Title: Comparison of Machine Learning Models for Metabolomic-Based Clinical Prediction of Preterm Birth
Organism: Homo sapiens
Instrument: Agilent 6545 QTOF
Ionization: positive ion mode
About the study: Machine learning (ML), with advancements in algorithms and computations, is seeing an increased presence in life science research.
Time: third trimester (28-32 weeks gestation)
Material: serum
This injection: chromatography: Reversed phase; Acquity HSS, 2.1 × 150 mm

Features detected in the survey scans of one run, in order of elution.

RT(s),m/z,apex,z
719,658.508,5.3e2,-
720,355.281,1.1e3,-
720,564.606,1.0e3,-
720,311.255,1.6e3,-
721,540.534,2.8e3,-
721,512.430,5.7e2,-
721,327.228,9.3e2,-
721,619.438,8.2e2,-
721,140.068,7.2e2,-
721,614.482,7.0e2,1
721,751.459,5.2e2,-
721,347.195,4.9e2,-
721,509.380,2.5e3,1
721,511.336,1.1e3,-
722,460.362,2.1e3,1
722,531.364,1.3e3,1
722,432.331,1.0e3,-
722,463.338,9.1e2,-
722,541.537,9.1e2,-
722,513.352,5.8e2,-
722,557.379,5.2e2,-
722,555.362,5.1e2,-
722,226.951,1.7e3,-
722,533.380,1.5e3,1
722,491.368,1.1e3,1
722,485.321,8.1e2,-
722,326.162,7.1e2,-
722,415.304,6.7e2,-
722,527.255,6.0e2,-
722,421.109,5.1e2,-
722,487.339,1.3e3,1
722,461.322,9.4e2,1
722,535.395,5.3e2,-
722,559.394,4.9e2,-
723,575.411,1.1e3,1
723,90.976,1.1e3,-
723,515.369,5.3e2,-
723,313.213,6.9e2,-
723,507.364,1.1e3,1
723,537.340,8.5e2,-
723,570.457,7.4e2,-
724,485.111,1.5e3,1
724,507.292,9.0e2,-
724,795.486,5.9e2,-
724,475.338,8.8e2,1
725,531.383,1.1e3,1
725,526.430,8.7e2,1
726,487.358,1.1e3,1
726,482.404,4.9e2,-
728,123.092,1.6e3,-
728,443.333,1.2e3,1
729,134.118,1.1e3,-
729,399.307,7.3e2,-
729,105.953,6.4e2,-
729,146.980,2.5e3,-
730,103.955,1.5e3,-
730,124.087,1.1e3,-
731,100.112,1.0e3,-
732,329.247,2.8e3,1
733,356.352,5.3e2,-
733,441.202,1.3e3,1
733,509.380,9.0e2,1
733,333.276,1.1e3,1
734,336.250,7.7e2,-
734,140.068,5.0e2,-
735,311.150,1.1e3,-
735,461.323,6.4e2,-
736,352.177,2.2e3,1
738,520.580,7.7e2,-
739,525.349,7.4e2,-
739,284.910,4.9e2,-
740,809.501,1.7e3,1
741,349.210,1.3e3,1
741,140.068,8.2e2,-
741,508.581,7.6e2,-
741,365.159,5.8e2,-
741,417.198,5.7e2,-
741,513.352,5.0e2,-
742,305.247,2.6e3,1
742,539.369,6.1e2,-
742,557.379,5.9e2,-
742,429.153,8.3e2,-
742,485.322,6.8e2,-
744,535.396,1.9e3,1
745,383.200,5.5e2,-
745,381.204,1.1e3,-
745,100.956,9.7e2,-
745,143.959,2.5e3,-
745,139.987,1.0e3,-
745,145.955,9.1e2,-
745,115.964,6.6e2,-
745,85.941,5.1e2,-
746,98.961,2.6e3,-
746,140.995,1.1e3,-
746,99.969,1.4e3,-
746,114.956,5.6e2,-
746,101.964,5.1e2,-
747,438.320,7.1e2,-
747,126.967,6.1e2,-
748,727.274,1.3e3,-
748,405.154,9.1e2,-
748,451.302,7.5e2,-
748,376.318,5.8e2,-
748,525.317,5.4e2,-
748,568.565,7.8e2,1
749,559.395,2.6e3,1
749,140.068,1.5e3,-
749,507.365,1.2e3,1
749,437.192,8.2e2,1
749,343.221,8.0e2,-
749,274.273,7.9e2,-
749,475.338,7.1e2,-
749,539.368,6.2e2,-
749,529.347,6.0e2,-
749,563.425,5.1e2,-
749,513.354,2.5e3,1
749,511.336,1.5e3,1
749,303.154,1.4e3,-
749,461.323,1.3e3,1
749,515.369,1.2e3,1
749,533.380,8.8e2,1
749,517.384,8.6e2,-
749,507.303,7.1e2,-
749,266.172,6.9e2,-
749,581.377,6.1e2,-
749,537.350,5.5e2,-
749,325.210,5.2e2,-
749,485.321,2.4e3,1
749,90.976,1.2e3,-
749,491.369,9.4e2,1
749,541.385,7.6e2,-
749,353.266,6.5e2,-
749,583.393,5.3e2,-
749,707.375,4.8e2,-
750,561.411,1.9e3,1
750,579.359,8.4e2,-
750,281.247,8.3e2,-
750,407.149,5.2e2,-
750,531.362,3.3e3,1
750,553.344,7.5e2,-
750,635.483,6.9e2,1
750,341.159,6.1e2,-
752,512.429,5.3e2,-
752,425.315,4.8e2,-
752,486.414,5.5e2,-
752,381.202,4.9e2,-
753,453.347,1.1e3,1
754,477.354,1.2e3,1
754,510.414,8.7e2,-
755,98.961,2.4e3,-
755,548.611,6.0e2,-
756,85.941,5.3e2,-
756,186.981,2.1e3,-
756,69.994,5.1e2,-
756,376.318,5.1e2,-
756,115.964,5.8e2,-
756,101.964,5.0e2,-
757,99.969,1.4e3,-
757,140.995,1.0e3,-
757,243.884,8.0e2,-
757,126.967,6.1e2,-
758,350.212,7.3e2,-
758,536.612,7.6e2,-
759,284.910,7.0e2,-
759,114.956,5.9e2,-
759,143.959,2.7e3,-
759,145.955,1.0e3,-
760,414.326,5.0e2,-
760,139.987,9.1e2,-
762,533.380,6.2e2,-
764,561.411,1.6e3,-
764,487.338,1.2e3,-
765,513.292,5.2e2,-
766,491.310,7.9e2,-
766,558.398,5.6e2,-
770,684.201,5.7e2,1
773,514.446,3.3e3,1
773,521.419,1.4e3,1
775,431.383,8.2e2,-
776,582.205,7.7e2,-
776,584.487,1.3e3,1
776,559.130,7.2e2,-
777,250.178,5.3e2,-
777,396.222,6.4e2,-
777,519.401,4.9e2,-
777,513.352,3.4e3,1
777,408.307,2.4e3,1
777,537.412,2.3e3,1
777,541.385,1.1e3,1
777,605.375,1.1e3,-
777,535.334,8.7e2,-
777,535.396,6.3e2,-
778,489.354,3.3e3,1
778,158.964,1.6e3,-
778,559.394,1.4e3,1
778,543.400,9.1e2,1
778,140.068,8.2e2,-
778,635.484,4.9e2,-
778,90.976,1.4e3,-
778,537.351,1.0e3,-
